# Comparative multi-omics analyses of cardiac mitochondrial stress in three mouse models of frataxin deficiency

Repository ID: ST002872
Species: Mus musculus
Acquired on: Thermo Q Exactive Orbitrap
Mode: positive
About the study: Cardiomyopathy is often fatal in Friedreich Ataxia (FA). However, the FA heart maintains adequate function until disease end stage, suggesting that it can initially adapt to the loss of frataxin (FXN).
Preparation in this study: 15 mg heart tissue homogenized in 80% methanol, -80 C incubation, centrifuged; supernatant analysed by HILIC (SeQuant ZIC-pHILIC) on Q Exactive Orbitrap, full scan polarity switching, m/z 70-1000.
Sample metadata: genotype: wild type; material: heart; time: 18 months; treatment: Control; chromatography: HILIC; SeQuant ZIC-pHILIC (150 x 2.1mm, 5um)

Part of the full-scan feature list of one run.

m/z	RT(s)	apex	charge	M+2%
458.181	750	2.3e5	1	-
347.149	750	1.2e5	-	-
716.179	750	8.6e4	1	-
273.148	750	7.8e4	-	-
382.101	750	6.3e4	-	-
472.000	750	5.3e4	-	-
465.991	750	4.6e4	-	-
188.055	750	4.4e4	-	-
130.123	750	4.0e4	-	-
632.147	750	3.6e4	-	-
484.276	751	9.1e4	1	-
323.108	751	3.6e4	-	-
415.174	751	2.8e4	-	-
248.090	752	8.0e4	-	-
136.057	752	5.2e4	-	-
284.694	752	4.0e4	-	-
288.228	752	3.7e4	-	-
612.180	752	3.1e4	-	-
266.088	753	1.0e5	-	-
630.071	753	7.3e4	-	-
266.160	753	5.1e4	-	-
444.032	753	4.1e4	-	-
547.997	753	3.8e4	-	-
126.074	753	3.6e4	-	-
776.083	754	2.5e5	1	-
697.100	754	7.4e4	-	-
706.065	754	6.4e4	-	-
281.099	754	4.9e4	-	-
798.064	754	3.8e4	-	-
144.065	756	3.5e5	1	-
371.036	756	2.5e5	1	-
168.065	756	2.0e5	-	-
126.055	756	1.8e5	-	-
248.020	756	1.0e5	-	-
526.014	756	7.3e4	-	-
344.085	756	6.8e4	-	-
229.083	756	6.7e4	-	-
136.056	756	6.3e4	-	-
160.062	756	3.7e4	-	-
191.066	757	3.9e5	1	-
